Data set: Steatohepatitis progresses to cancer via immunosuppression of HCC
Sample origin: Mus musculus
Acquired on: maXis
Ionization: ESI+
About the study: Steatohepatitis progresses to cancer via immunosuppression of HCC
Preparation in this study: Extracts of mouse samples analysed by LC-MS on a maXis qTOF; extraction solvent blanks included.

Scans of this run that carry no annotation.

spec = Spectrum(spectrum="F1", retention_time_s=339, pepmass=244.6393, peak_list=[(107.0840, 4), (144.8733, 3), (170.0772, 2), (197.1077, 3), (205.1004, 3), (206.1202, 4), (215.1209, 4), (224.1252, 44), (233.1295, 64), (234.1366, 2), (239.1784, 2), (242.1364, 100), (242.2946, 3), (243.1373, 7)])

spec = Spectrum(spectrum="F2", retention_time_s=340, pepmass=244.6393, peak_list=[(81.0680, 9), (107.0863, 5), (109.1051, 4), (170.0776, 6), (176.0861, 5), (184.0886, 5), (196.0921, 5), (206.1150, 9), (215.1193, 10), (224.1243, 45), (225.1267, 4), (233.1303, 61), (242.1353, 100), (243.1392, 5)])

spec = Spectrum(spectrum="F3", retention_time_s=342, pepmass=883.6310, peak_list=[(147.1143, 6), (245.1560, 9), (259.1763, 6), (355.2651, 100), (356.2676, 29), (373.2753, 45), (374.2806, 21), (391.2846, 23), (431.2737, 6), (439.3209, 8), (471.2356, 6), (777.6366, 6), (853.5159, 6), (883.6312, 30)])

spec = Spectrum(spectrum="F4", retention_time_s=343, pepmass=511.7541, peak_list=[(121.1012, 5), (170.9960, 6), (201.0089, 5), (219.0176, 7), (261.0283, 7), (279.0396, 15), (280.0601, 7), (335.0292, 7), (481.0883, 19), (482.0928, 7), (491.2425, 12), (500.2464, 100), (500.7472, 39), (501.2508, 14)])

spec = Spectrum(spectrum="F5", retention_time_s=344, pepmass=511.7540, peak_list=[(175.1499, 4), (201.0074, 6), (229.1936, 4), (261.0311, 6), (279.0379, 11), (280.0635, 6), (335.0295, 9), (425.0975, 6), (481.0857, 16), (482.0887, 6), (491.2416, 12), (500.2466, 100), (500.7483, 48), (501.2486, 12)])

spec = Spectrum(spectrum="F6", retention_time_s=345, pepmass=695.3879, peak_list=[(129.0551, 18), (147.0646, 17), (285.0749, 29), (355.2592, 65), (356.2712, 19), (373.2678, 21), (481.0783, 21), (500.2683, 28), (677.3736, 17), (678.3763, 17), (686.3786, 55), (686.8902, 27), (687.3660, 25), (695.3918, 100)])

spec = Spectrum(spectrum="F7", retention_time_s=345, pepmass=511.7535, peak_list=[(123.1166, 4), (129.0535, 4), (201.0054, 4), (219.0177, 9), (279.0407, 18), (335.0279, 11), (425.0949, 10), (481.0880, 23), (491.2414, 8), (491.7451, 6), (500.2463, 100), (500.7472, 53), (501.2513, 9), (501.7400, 4)])

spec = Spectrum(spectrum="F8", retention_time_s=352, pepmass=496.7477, peak_list=[(121.0998, 5), (185.0099, 4), (249.0278, 6), (267.0392, 6), (305.0179, 10), (323.0367, 4), (451.0733, 10), (476.2381, 22), (476.7419, 6), (476.9570, 4), (485.2402, 100), (485.7438, 39), (486.2442, 12), (486.7508, 4)])

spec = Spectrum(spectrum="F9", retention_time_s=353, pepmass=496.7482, peak_list=[(124.9931, 4), (129.0545, 4), (149.1344, 3), (163.1511, 4), (170.9987, 5), (249.0272, 10), (305.0185, 6), (451.0762, 11), (476.2280, 7), (485.2406, 100), (485.7432, 26), (486.2416, 9), (486.7434, 4), (487.2524, 4)])

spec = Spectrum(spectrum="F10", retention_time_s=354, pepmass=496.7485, peak_list=[(119.0851, 7), (129.0522, 7), (133.1023, 7), (189.1607, 8), (203.0266, 8), (203.1777, 6), (256.0565, 6), (323.0267, 9), (451.0770, 21), (476.2329, 23), (476.7234, 11), (485.2410, 100), (485.7445, 63), (486.2422, 25)])

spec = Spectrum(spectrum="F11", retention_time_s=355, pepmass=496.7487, peak_list=[(85.0306, 9), (145.1043, 7), (163.1486, 11), (255.2149, 6), (265.0565, 8), (305.0178, 8), (317.0556, 6), (365.0410, 7), (451.0714, 8), (476.2291, 15), (476.9846, 6), (485.2410, 100), (485.7405, 49), (486.2407, 14)])

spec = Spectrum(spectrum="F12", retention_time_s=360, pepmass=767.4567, peak_list=[(201.1588, 29), (207.1753, 17), (217.1958, 20), (233.1892, 20), (273.0636, 17), (405.3485, 24), (423.3588, 72), (424.3662, 26), (441.3722, 100), (442.3833, 45), (599.3949, 39), (617.4002, 24), (618.4110, 19), (635.4141, 33)])

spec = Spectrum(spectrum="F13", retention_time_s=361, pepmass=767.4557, peak_list=[(147.1191, 25), (201.1669, 26), (217.1963, 18), (221.1890, 23), (233.1964, 27), (405.3492, 23), (423.3654, 90), (424.3676, 33), (441.3731, 100), (442.3790, 29), (443.3811, 21), (599.4054, 26), (617.4031, 26), (636.4257, 19)])

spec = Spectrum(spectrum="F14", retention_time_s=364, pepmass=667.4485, peak_list=[(125.0960, 4), (231.0907, 8), (317.1892, 5), (335.1852, 11), (351.1862, 5), (353.1417, 4), (353.1996, 100), (354.2010, 40), (355.1975, 7), (357.2085, 4), (371.2110, 85), (372.2156, 26), (427.2606, 5), (667.4501, 53)])

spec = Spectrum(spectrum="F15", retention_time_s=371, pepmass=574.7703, peak_list=[(109.1004, 5), (127.0391, 17), (145.0485, 5), (219.0224, 6), (279.0374, 21), (335.0226, 7), (425.1009, 12), (481.0868, 34), (554.2650, 13), (554.7651, 5), (563.2635, 100), (563.7648, 48), (564.2639, 11), (564.7704, 8)])

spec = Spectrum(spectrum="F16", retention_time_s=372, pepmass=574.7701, peak_list=[(127.0391, 11), (175.1481, 6), (219.0173, 7), (261.0279, 6), (279.0392, 23), (425.0988, 7), (481.0846, 35), (482.0884, 10), (554.2585, 12), (554.7590, 5), (563.2604, 100), (563.7663, 53), (564.2656, 16), (564.7631, 7)])

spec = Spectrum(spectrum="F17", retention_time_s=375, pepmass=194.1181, peak_list=[(135.0425, 23), (140.0051, 9), (147.0447, 11), (149.0118, 12), (150.0546, 9), (167.0227, 7), (167.0707, 21), (194.1197, 100)])

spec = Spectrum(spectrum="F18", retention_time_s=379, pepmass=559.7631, peak_list=[(127.0389, 23), (170.9960, 13), (175.1487, 6), (203.0306, 6), (249.0345, 11), (305.0204, 9), (323.0277, 11), (377.0771, 6), (451.0773, 28), (539.2503, 7), (548.2568, 100), (548.7570, 44), (549.2571, 13), (549.7620, 6)])

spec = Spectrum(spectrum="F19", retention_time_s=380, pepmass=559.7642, peak_list=[(127.0399, 13), (189.0094, 5), (231.0200, 5), (267.0332, 4), (305.0173, 8), (323.0261, 8), (383.0464, 5), (451.0756, 29), (452.0821, 5), (539.2536, 5), (539.7527, 13), (548.2571, 100), (548.7557, 34), (549.2614, 14)])

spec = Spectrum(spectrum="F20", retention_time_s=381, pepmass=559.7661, peak_list=[(127.0382, 9), (170.9968, 8), (185.0140, 5), (189.0048, 7), (249.0292, 9), (323.0276, 10), (451.0766, 20), (452.0833, 8), (539.2430, 10), (548.2612, 100), (548.7597, 61), (549.2616, 15), (549.7593, 10), (550.2477, 9)])

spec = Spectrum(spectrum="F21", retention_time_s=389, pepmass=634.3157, peak_list=[(119.0884, 15), (145.0973, 13), (162.0203, 31), (163.0256, 11), (179.0501, 22), (279.2378, 12), (291.0684, 12), (311.2525, 16), (355.2165, 11), (369.1979, 14), (505.2778, 31), (506.2746, 15), (619.2963, 11), (634.3179, 100)])

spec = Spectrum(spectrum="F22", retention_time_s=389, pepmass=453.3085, peak_list=[(107.0839, 10), (121.1001, 10), (162.0215, 12), (191.1737, 20), (312.2378, 10), (312.2908, 100), (313.2842, 12), (337.2141, 10), (366.0253, 10), (404.2256, 10), (419.7010, 13), (429.2737, 14), (441.8454, 13), (453.3036, 16)])

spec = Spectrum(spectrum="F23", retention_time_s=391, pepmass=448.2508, peak_list=[(91.0540, 100), (93.0704, 78), (119.0874, 78), (121.0994, 82), (129.0690, 93), (133.1015, 78), (146.1068, 62), (164.0174, 53), (165.1288, 51), (305.0168, 68), (368.0035, 51), (405.1971, 61), (422.1627, 65), (428.7135, 54)])

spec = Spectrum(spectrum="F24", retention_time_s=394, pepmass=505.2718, peak_list=[(76.0211, 14), (91.0513, 6), (117.0677, 5), (129.0706, 7), (133.0880, 5), (162.0215, 43), (173.1360, 6), (179.0489, 52), (180.0491, 5), (410.2195, 6), (457.3388, 7), (475.2287, 5), (503.2560, 6), (505.2730, 100)])

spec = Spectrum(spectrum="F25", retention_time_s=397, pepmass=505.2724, peak_list=[(91.0545, 21), (93.0651, 15), (135.1145, 15), (143.0839, 12), (145.1019, 10), (157.1011, 9), (162.0226, 58), (179.0497, 46), (410.2159, 12), (457.3423, 9), (484.0692, 10), (487.3301, 9), (503.3673, 40), (505.2790, 100)])

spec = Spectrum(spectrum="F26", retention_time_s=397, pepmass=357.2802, peak_list=[(106.0763, 54), (123.0783, 54), (147.1149, 58), (163.1477, 93), (169.9912, 51), (171.1233, 69), (175.1488, 61), (195.1382, 52), (202.0433, 54), (215.1890, 55), (236.9342, 55), (263.2346, 100), (340.3072, 58), (351.1266, 57)])

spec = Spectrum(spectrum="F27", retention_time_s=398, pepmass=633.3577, peak_list=[(108.0908, 4), (130.0869, 6), (143.0851, 7), (145.0639, 4), (147.1147, 4), (179.0492, 7), (183.1141, 4), (243.1422, 4), (274.1077, 5), (329.1205, 5), (461.6682, 4), (612.3344, 4), (630.0347, 4), (633.3579, 100)])

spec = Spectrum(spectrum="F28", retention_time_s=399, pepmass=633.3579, peak_list=[(81.0324, 8), (129.0712, 7), (130.0460, 5), (144.0708, 5), (159.1134, 5), (175.1513, 5), (184.0714, 5), (410.2151, 5), (411.2522, 7), (433.1590, 7), (471.1823, 6), (521.7046, 7), (607.3091, 5), (633.3580, 100)])

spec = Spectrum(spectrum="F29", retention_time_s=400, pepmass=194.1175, peak_list=[(110.9766, 10), (124.0671, 14), (135.0245, 6), (135.0432, 43), (145.0258, 10), (151.0695, 11), (154.9668, 9), (167.0787, 8), (171.9606, 6), (185.0466, 12), (194.1205, 100)])

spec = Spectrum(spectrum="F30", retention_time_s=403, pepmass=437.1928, peak_list=[(81.0701, 1), (95.0865, 3), (123.1175, 2), (216.0638, 2), (223.2112, 2), (243.2299, 2), (268.2625, 3), (299.2083, 1), (299.2577, 100), (300.2607, 14), (303.1238, 2), (420.2487, 2), (422.2676, 2), (437.1927, 29)])

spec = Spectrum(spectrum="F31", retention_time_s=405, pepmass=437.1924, peak_list=[(109.1003, 2), (119.0870, 2), (123.1159, 2), (189.1638, 3), (203.1766, 2), (205.1953, 3), (268.2660, 3), (297.2464, 2), (299.1923, 2), (299.2584, 100), (300.2617, 8), (395.0172, 2), (413.0241, 3), (437.1946, 24)])

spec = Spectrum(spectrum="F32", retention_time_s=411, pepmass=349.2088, peak_list=[(120.1045, 28), (158.9961, 33), (177.0051, 18), (189.0067, 13), (200.0297, 16), (308.1758, 14), (317.1807, 35), (326.1888, 22), (326.6922, 30), (328.6941, 44), (337.7021, 100), (338.2020, 37), (340.2032, 18), (347.1975, 24)])

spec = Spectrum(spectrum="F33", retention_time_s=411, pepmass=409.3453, peak_list=[(95.0836, 9), (133.1003, 21), (145.1029, 17), (149.1290, 14), (159.1158, 10), (163.1477, 11), (177.1648, 13), (193.1606, 17), (201.1642, 29), (203.1785, 16), (215.1817, 14), (241.1967, 10), (339.2174, 13), (409.3474, 100)])

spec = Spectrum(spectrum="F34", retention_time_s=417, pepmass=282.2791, peak_list=[(83.0829, 7), (118.9210, 8), (136.9329, 16), (154.9386, 15), (172.9527, 9), (190.9621, 29), (201.0999, 8), (210.9652, 7), (228.9794, 17), (249.1239, 13), (253.2647, 8), (256.8951, 7), (260.0892, 11), (282.2825, 100)])

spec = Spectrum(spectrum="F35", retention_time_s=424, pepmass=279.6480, peak_list=[(81.0687, 22), (118.9202, 31), (124.9987, 28), (136.9332, 45), (149.0315, 24), (154.9415, 36), (180.9617, 52), (184.0735, 100), (198.9669, 24), (228.9801, 41), (240.0989, 87), (241.1051, 27), (242.7750, 22), (249.1245, 55)])

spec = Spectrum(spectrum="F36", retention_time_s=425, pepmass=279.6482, peak_list=[(124.9989, 59), (136.9340, 61), (154.9420, 64), (165.0477, 48), (180.9586, 65), (184.0770, 91), (186.0771, 61), (192.9594, 87), (210.9592, 88), (240.0223, 59), (240.1027, 100), (241.0967, 58), (243.1337, 49), (259.1259, 55)])

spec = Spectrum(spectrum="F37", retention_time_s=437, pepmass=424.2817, peak_list=[(159.1083, 13), (190.1600, 12), (231.0611, 11), (252.2693, 100), (253.2736, 19), (267.1554, 11), (270.2845, 24), (338.1841, 13), (350.2633, 11), (387.0815, 18), (404.3698, 16), (406.2717, 23), (422.3226, 48), (424.2878, 94)])

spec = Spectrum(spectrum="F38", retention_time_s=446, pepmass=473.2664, peak_list=[(136.9289, 12), (195.0035, 13), (228.9759, 13), (252.9167, 12), (299.2571, 12), (308.9480, 19), (313.2742, 24), (415.2282, 18), (433.2326, 100), (434.2351, 17), (449.1935, 17), (451.7372, 10), (467.2005, 16), (473.2671, 41)])

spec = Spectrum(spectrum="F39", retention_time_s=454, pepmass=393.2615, peak_list=[(81.0678, 6), (134.0943, 6), (137.1310, 6), (142.1071, 5), (217.1943, 6), (269.0496, 7), (274.2389, 7), (311.7127, 8), (338.1757, 6), (354.2027, 6), (373.2700, 5), (385.6927, 8), (391.2426, 8), (393.2614, 100)])

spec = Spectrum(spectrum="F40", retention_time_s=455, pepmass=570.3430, peak_list=[(122.0591, 41), (140.0705, 14), (158.0790, 33), (176.0924, 40), (184.0778, 32), (195.1088, 13), (276.0579, 15), (290.1651, 13), (313.2697, 14), (516.3083, 100), (517.3096, 21), (534.3287, 20), (568.3367, 21), (570.3378, 98)])

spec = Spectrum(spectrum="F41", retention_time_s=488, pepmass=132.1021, peak_list=[(86.0960, 100), (110.0299, 10), (132.1037, 71)])

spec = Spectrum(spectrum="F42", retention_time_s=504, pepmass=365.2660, peak_list=[(123.1179, 7), (158.0530, 9), (224.0276, 6), (318.6679, 13), (321.6712, 11), (331.2175, 7), (333.1490, 6), (339.2403, 6), (341.0173, 7), (342.1878, 8), (345.2830, 8), (345.3313, 11), (363.2454, 13), (365.2681, 100)])

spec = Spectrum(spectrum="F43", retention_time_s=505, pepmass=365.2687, peak_list=[(99.1180, 7), (123.0440, 6), (149.0254, 7), (163.0848, 8), (175.1129, 7), (235.1269, 6), (269.1547, 6), (301.1550, 7), (310.0561, 10), (332.1954, 5), (363.2470, 27), (363.2912, 6), (363.7055, 6), (365.2654, 100)])

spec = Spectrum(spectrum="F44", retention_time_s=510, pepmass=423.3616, peak_list=[(147.1183, 26), (161.1319, 26), (173.1301, 14), (189.1631, 15), (191.1777, 15), (201.1667, 23), (205.2013, 13), (213.1633, 13), (229.1972, 20), (297.2562, 23), (317.1831, 14), (335.7885, 16), (405.3542, 19), (423.3566, 100)])

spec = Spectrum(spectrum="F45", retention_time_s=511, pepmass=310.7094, peak_list=[(196.0245, 11), (231.1561, 16), (240.1598, 21), (241.1598, 13), (249.1665, 18), (258.1831, 17), (284.8363, 16), (292.2653, 95), (293.2686, 18), (296.6997, 17), (297.2038, 16), (299.2003, 100), (299.7015, 47), (300.1959, 18)])

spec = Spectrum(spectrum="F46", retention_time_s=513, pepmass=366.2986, peak_list=[(81.0312, 2), (85.9651, 3), (95.0854, 2), (126.9702, 2), (154.9455, 3), (156.9830, 2), (177.1339, 2), (184.0735, 2), (213.1634, 3), (252.0110, 2), (325.2032, 2), (364.2456, 3), (364.3435, 2), (366.2958, 100)])

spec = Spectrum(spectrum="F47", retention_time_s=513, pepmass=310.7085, peak_list=[(110.0613, 33), (168.1106, 15), (227.1034, 15), (231.1596, 16), (240.1678, 67), (255.9572, 16), (292.2663, 100), (299.1568, 17), (299.2025, 62), (299.6996, 84), (301.1893, 33), (308.2076, 32), (309.1242, 21), (309.2009, 16)])

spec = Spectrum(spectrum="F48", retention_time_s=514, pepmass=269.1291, peak_list=[(123.0754, 12), (151.0390, 12), (176.0874, 15), (179.0703, 12), (201.0945, 20), (202.1026, 12), (209.1099, 13), (216.1154, 28), (218.1126, 26), (228.1202, 36), (239.1185, 100), (250.1622, 13), (251.1223, 21), (269.1260, 36)])

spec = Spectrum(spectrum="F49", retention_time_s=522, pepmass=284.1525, peak_list=[(85.0629, 9), (111.0811, 12), (193.0779, 11), (231.1277, 12), (233.1113, 11), (243.1330, 11), (244.1508, 11), (247.2463, 10), (254.1445, 74), (261.1362, 16), (265.2562, 40), (266.1521, 26), (267.1411, 10), (284.1508, 100)])

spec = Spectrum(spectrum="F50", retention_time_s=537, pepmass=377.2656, peak_list=[(95.0844, 9), (112.0300, 7), (133.0840, 7), (244.9345, 6), (324.2089, 7), (337.2035, 7), (342.8702, 7), (355.2199, 9), (355.7548, 9), (374.7613, 29), (375.2039, 10), (375.2651, 41), (375.7545, 9), (377.2666, 100)])

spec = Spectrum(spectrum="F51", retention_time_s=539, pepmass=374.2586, peak_list=[(114.0255, 11), (123.1126, 7), (131.0041, 7), (149.0143, 10), (167.0251, 8), (185.0540, 8), (319.1886, 9), (337.2041, 34), (338.2098, 6), (355.2221, 9), (355.2526, 6), (357.1889, 8), (359.3015, 7), (374.2597, 100)])

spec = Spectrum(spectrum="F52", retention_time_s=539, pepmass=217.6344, peak_list=[(81.0696, 28), (105.0688, 12), (107.0872, 12), (121.0898, 13), (123.1231, 13), (131.0024, 25), (132.0068, 17), (149.0144, 89), (159.1199, 13), (167.0255, 47), (175.1619, 14), (176.9753, 13), (197.1209, 100), (206.1271, 88)])

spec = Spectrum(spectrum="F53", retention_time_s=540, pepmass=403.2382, peak_list=[(174.0903, 10), (187.0979, 8), (188.1035, 8), (198.0906, 6), (202.1222, 19), (213.1135, 6), (228.1367, 17), (305.1666, 7), (345.1583, 11), (348.1854, 7), (374.1848, 8), (388.2188, 10), (401.2637, 7), (403.2384, 100)])

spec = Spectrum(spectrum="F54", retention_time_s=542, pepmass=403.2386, peak_list=[(144.0788, 4), (174.0883, 5), (187.1005, 7), (188.1073, 15), (198.0906, 3), (202.1207, 7), (203.1242, 3), (228.1380, 15), (345.1593, 4), (359.1798, 5), (373.1910, 8), (388.2151, 8), (401.2662, 24), (403.2388, 100)])

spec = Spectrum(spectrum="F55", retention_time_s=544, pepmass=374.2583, peak_list=[(89.0567, 5), (107.0820, 7), (149.0113, 5), (161.1345, 7), (167.0237, 9), (201.1145, 6), (263.2387, 8), (298.1266, 5), (301.0809, 6), (319.1935, 11), (337.2041, 45), (338.2064, 16), (355.2159, 11), (374.2594, 100)])

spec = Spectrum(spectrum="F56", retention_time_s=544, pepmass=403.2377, peak_list=[(174.0946, 9), (188.0999, 7), (198.0925, 10), (202.1235, 18), (228.1400, 8), (238.1413, 8), (283.0533, 7), (344.1499, 8), (345.1625, 10), (347.1776, 9), (373.1909, 20), (388.2180, 16), (401.2669, 82), (403.2375, 100)])

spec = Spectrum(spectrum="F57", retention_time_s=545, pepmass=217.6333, peak_list=[(81.0693, 14), (93.0690, 9), (95.0845, 24), (131.0010, 40), (132.9974, 9), (137.1354, 8), (149.0121, 58), (167.0230, 34), (183.1192, 25), (195.0881, 7), (197.1204, 75), (206.1254, 100), (208.1137, 6), (215.1284, 9)])

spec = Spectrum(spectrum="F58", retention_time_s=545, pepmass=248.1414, peak_list=[(105.0787, 9), (118.9696, 9), (124.0836, 13), (126.0283, 30), (135.0379, 9), (149.0134, 8), (164.9909, 9), (167.0278, 11), (169.0200, 8), (197.1200, 11), (203.1392, 9), (212.1536, 11), (221.1500, 20), (248.1431, 100)])

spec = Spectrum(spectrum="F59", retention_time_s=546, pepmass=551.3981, peak_list=[(131.0039, 11), (149.0131, 12), (197.1205, 13), (206.1251, 11), (243.1410, 9), (319.1978, 13), (337.2054, 27), (374.2582, 100), (374.7608, 66), (375.2629, 17), (376.2621, 6), (376.7765, 5), (548.3719, 5), (551.3969, 10)])

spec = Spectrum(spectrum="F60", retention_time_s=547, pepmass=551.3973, peak_list=[(119.0881, 7), (167.0251, 6), (175.1504, 7), (197.1226, 13), (206.1249, 17), (243.1458, 12), (256.9981, 7), (337.2043, 48), (338.2070, 21), (374.2579, 100), (374.7603, 39), (375.2617, 31), (393.2265, 7), (549.3524, 7)])
